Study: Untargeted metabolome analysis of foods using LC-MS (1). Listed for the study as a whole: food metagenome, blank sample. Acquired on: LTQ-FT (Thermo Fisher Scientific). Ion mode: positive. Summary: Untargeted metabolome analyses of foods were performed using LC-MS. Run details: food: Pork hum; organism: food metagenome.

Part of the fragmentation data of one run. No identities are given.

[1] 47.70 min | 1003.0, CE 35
#MZ	int
405.6	373
625.9	577
757.8	999
921.1	673
966.4	248
975.6	772
981.7	966
986.6	725
987.9	542
990.8	841

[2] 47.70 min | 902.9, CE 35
#MZ	int
477.8	96
500.6	58
664.6	126
701.5	51
731.7	124
816.7	203
859.7	135
884.5	456
885.5	244
889.1	999

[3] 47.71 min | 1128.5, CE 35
#MZ	int
834.6	185
864.4	146
934.8	139
959.7	123
991.1	145
1041.1	199
1080.5	999
1085.5	161
1099.4	409
1115.4	137

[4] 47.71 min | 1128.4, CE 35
#MZ	int
794.6	999
826.4	257
836.5	214
871.2	266
972.6	166
1037.4	299
1091.1	560
1095.4	372
1111.8	204
1115.0	354

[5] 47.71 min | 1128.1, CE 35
#MZ	int
474.4	383
757.5	347
953.3	943
954.1	402
967.4	451
981.1	478
1034.9	955
1046.4	999
1048.6	552
1111.1	368

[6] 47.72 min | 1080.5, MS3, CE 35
#MZ	int
470.0	611
692.8	999

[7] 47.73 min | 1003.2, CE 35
#MZ	int
334.9	318
677.8	337
679.5	999
774.3	516
777.7	479
821.7	878
847.6	391
969.8	658
975.8	699
984.8	568

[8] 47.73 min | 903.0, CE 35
#MZ	int
327.7	654
399.0	699
705.6	488
734.5	999
772.6	428
789.7	565
823.7	492
873.6	553
874.5	433
884.7	554

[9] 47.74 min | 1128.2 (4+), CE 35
#MZ	int
1871.2	381
1886.9	297
1939.3	132
1948.0	190
1959.4	177
1973.9	122
1986.4	831
1988.5	349
1997.1	260
1998.1	999

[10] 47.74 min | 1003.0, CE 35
#MZ	int
296.6	513
790.1	165
809.6	196
827.0	150
875.8	486
882.1	627
923.4	242
975.0	497
975.6	195
986.9	999

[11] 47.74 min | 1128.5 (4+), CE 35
#MZ	int
1905.4	142
1918.4	101
1921.0	160
1929.8	206
1960.5	204
1967.7	213
1977.7	115
1979.2	109
1987.0	999
1999.5	162

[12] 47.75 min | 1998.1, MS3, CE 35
#MZ	int
1826.0	854
1842.1	532
1876.0	440
1929.6	792
1955.8	999
1957.0	529
1958.1	707
1970.8	520
1971.7	538
1994.6	515

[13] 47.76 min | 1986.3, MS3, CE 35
#MZ	int
1873.7	269
1923.2	356
1928.0	848
1943.0	999
1945.1	410
1950.3	587
1968.9	351
1978.2	275
1979.2	357
1980.7	988

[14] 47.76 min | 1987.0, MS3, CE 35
#MZ	int
1841.1	392
1870.3	353
1920.7	361
1921.6	425
1932.2	361
1946.4	334
1981.6	367
1983.2	507
1985.3	999
1987.2	552

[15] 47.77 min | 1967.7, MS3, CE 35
#MZ	int
1824.1	497
1889.8	424
1908.1	565
1936.9	999
1938.4	297
1939.2	253
1943.5	314
1949.8	846
1961.1	240
1963.3	352

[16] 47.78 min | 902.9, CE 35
#MZ	int
548.0	309
748.1	506
752.5	326
803.6	320
859.6	323
876.5	999
877.9	385
878.6	324
884.5	779
886.0	308

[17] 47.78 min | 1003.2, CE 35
#MZ	int
466.5	205
678.6	661
706.7	424
709.7	346
743.4	293
871.2	528
886.6	335
888.8	286
926.7	232
984.0	999

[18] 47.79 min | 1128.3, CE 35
#MZ	int
547.9	342
607.6	112
619.4	141
806.2	426
876.8	129
943.6	339
1046.0	999
1052.3	224
1055.7	733
1065.0	176

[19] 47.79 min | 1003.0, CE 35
#MZ	int
625.2	499
841.8	724
862.8	582
870.9	596
883.4	635
887.5	579
956.3	466
957.7	776
970.6	871
991.4	999

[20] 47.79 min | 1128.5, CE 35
#MZ	int
481.8	234
920.7	201
952.5	246
1014.6	532
1045.9	197
1094.9	209
1096.0	200
1098.6	245
1099.7	999
1108.5	233

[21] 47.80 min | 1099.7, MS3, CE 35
#MZ	int
871.3	999
913.2	241
1030.7	562

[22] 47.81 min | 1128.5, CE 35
#MZ	int
742.4	169
898.7	163
969.3	309
1009.2	165
1019.6	211
1037.8	149
1046.5	257
1068.5	418
1080.7	999
1094.4	437

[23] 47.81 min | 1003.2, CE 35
#MZ	int
903.7	999
932.4	608
953.3	648
953.9	642
959.2	694
975.9	496
981.8	761
984.3	530
987.0	602
987.9	709

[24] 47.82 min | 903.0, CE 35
#MZ	int
300.2	147
641.7	256
652.5	317
686.9	155
815.7	999
884.4	355

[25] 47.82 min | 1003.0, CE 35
#MZ	int
601.9	277
706.6	332
722.4	226
816.9	215
895.3	363
911.3	999
963.5	244
970.7	619
987.6	432
990.3	264

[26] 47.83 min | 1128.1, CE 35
#MZ	int
474.3	699
534.2	931
555.5	291
642.5	639
993.5	324
994.9	684
996.6	678
998.7	309
1082.7	342
1114.9	999

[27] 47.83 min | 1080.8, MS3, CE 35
#MZ	int
346.1	339
402.7	774
855.1	860
1075.6	999

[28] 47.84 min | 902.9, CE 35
#MZ	int
610.3	759
689.2	503
737.6	200
773.1	442
851.7	221
864.0	200
865.2	666
866.3	248
885.5	110
888.0	999

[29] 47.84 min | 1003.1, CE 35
#MZ	int
742.6	224
752.9	457
926.7	252
946.2	269
956.7	227
964.0	413
969.2	757
977.9	281
985.1	386
987.5	999

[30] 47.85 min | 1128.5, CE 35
#MZ	int
412.7	144
672.7	170
824.5	230
915.6	164
993.9	150
995.6	500
1031.7	323
1059.8	999
1101.2	467
1110.4	473

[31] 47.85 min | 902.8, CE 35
#MZ	int
353.9	390
440.6	595
492.6	328
520.0	287
687.8	370
723.0	999
785.1	383
787.3	345
865.0	764
880.9	633

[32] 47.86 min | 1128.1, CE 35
#MZ	int
794.4	355
849.0	551
850.7	468
904.8	308
917.6	254
964.2	999
971.1	573
978.8	475
1047.5	927
1109.7	315

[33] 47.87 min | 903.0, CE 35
#MZ	int
499.5	463
527.5	292
673.5	289
750.4	199
815.9	272
822.5	999
833.6	295
858.5	174
861.4	863
881.8	171

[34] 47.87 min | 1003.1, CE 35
#MZ	int
608.2	206
768.5	157
777.7	577
791.5	182
811.0	240
831.5	240
889.7	317
900.9	999
917.0	491
987.5	272

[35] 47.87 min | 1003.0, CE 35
#MZ	int
384.6	468
395.2	639
706.7	448
728.8	630
776.9	999
889.1	548
895.8	728
904.9	484
912.9	568
976.4	820

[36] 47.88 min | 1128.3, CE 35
#MZ	int
562.7	367
699.3	366
911.3	406
981.4	386
1057.3	999
1069.2	618
1073.5	934
1095.0	503
1105.6	429
1110.5	460

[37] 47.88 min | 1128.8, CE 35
#MZ	int
632.9	108
871.1	136
898.6	128
1034.7	114
1044.2	177
1045.8	134
1059.5	112
1080.6	999
1094.9	447
1099.4	633

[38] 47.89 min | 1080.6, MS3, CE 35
#MZ	int
691.2	135
833.7	74
846.7	55
871.2	999
993.2	63
1039.4	384
1049.0	136
1057.0	218

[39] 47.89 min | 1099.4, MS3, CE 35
#MZ	int
682.4	478
1036.7	999

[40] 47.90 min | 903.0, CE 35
#MZ	int
657.9	353
803.6	323
821.2	470
845.9	521
865.9	353
875.1	500
879.4	824
885.2	637
886.3	461
889.1	999

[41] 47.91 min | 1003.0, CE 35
#MZ	int
491.3	186
497.4	222
611.3	242
790.5	180
841.5	207
919.7	870
926.8	999
964.6	565
987.2	331
993.6	440

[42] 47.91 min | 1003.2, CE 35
#MZ	int
691.1	223
707.6	246
755.4	274
918.6	221
957.2	408
963.8	434
967.9	999
982.6	220
987.5	724
988.3	753

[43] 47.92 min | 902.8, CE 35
#MZ	int
667.1	469
731.6	545
803.5	723
815.9	710
825.2	492
834.5	591
860.6	589
865.1	768
871.7	659
872.6	999

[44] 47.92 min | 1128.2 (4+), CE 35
#MZ	int
1910.6	55
1951.8	53
1973.3	74
1977.4	999
1983.7	56
1986.1	64
1990.4	71
1993.1	100
1996.1	55
1997.1	343

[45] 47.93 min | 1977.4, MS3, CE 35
#MZ	int
1932.7	194
1943.8	174
1950.3	518
1952.4	999
1957.3	83
1959.4	925
1963.9	167
1965.4	610
1967.2	155
1970.1	306

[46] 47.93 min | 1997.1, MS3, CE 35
#MZ	int
1911.4	462
1939.3	999
1941.8	374
1952.6	391
1957.4	324
1958.5	312
1988.6	337
1990.2	566
1991.1	398
1993.5	429

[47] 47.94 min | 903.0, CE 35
#MZ	int
284.3	153
539.5	231
583.8	211
609.4	141
666.2	999
699.0	469
727.4	566
768.9	463
821.1	453
873.6	270

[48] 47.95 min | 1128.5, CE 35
#MZ	int
768.6	570
870.8	348
937.1	414
1004.3	412
1027.9	383
1069.5	470
1080.2	597
1094.3	998
1095.6	371
1099.3	999

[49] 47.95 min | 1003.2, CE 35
#MZ	int
402.1	484
451.2	286
530.2	320
613.1	457
742.0	284
871.0	390
876.8	290
959.4	726
968.6	604
975.4	999

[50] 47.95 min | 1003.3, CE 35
#MZ	int
585.4	417
634.7	498
747.2	386
848.4	655
903.4	999
909.4	412
981.0	599
984.9	703
987.6	704
989.9	646

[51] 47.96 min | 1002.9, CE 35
#MZ	int
342.1	226
496.5	273
528.2	269
599.2	229
698.5	297
707.4	235
840.8	338
871.6	211
971.1	999
999.4	518

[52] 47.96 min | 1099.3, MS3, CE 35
#MZ	int
694.8	999

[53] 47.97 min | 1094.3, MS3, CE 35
#MZ	int
798.3	999

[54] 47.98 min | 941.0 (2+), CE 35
#MZ	int
730.5	202
731.3	122
826.2	559
882.9	999
1094.8	140
1151.8	328
1152.8	140
1440.8	314
1441.9	229
1461.2	160

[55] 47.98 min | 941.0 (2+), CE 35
#MZ	int
730.5	217
826.0	561
882.5	999
898.6	154
1094.9	228
1139.7	137
1151.8	438
1264.9	150
1440.8	457
1460.9	210

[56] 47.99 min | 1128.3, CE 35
#MZ	int
303.3	348
601.4	348
811.6	335
875.3	246
948.9	999
958.4	665
998.3	569
1061.1	273
1064.3	477
1108.7	787

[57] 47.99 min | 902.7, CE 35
#MZ	int
261.8	347
440.6	347
462.9	579
508.5	250
625.1	684
639.4	469
692.7	999
771.6	301
831.7	471
894.7	760

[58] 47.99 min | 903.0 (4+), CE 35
#MZ	int
1902.1	132
1921.1	107
1939.0	107
1948.6	116
1956.3	318
1959.7	447
1975.3	239
1988.2	211
1989.9	999
1995.4	211

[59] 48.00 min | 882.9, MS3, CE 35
#MZ	int
672.3	342
719.6	450
732.1	537
754.1	332
784.9	735
804.7	381
809.3	384
861.0	552
868.6	999
873.9	487

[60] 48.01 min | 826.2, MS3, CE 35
#MZ	int
518.1	526
675.7	999
690.8	674
704.2	366
711.4	505
727.8	518
761.6	841
804.4	382
811.9	420
812.6	534
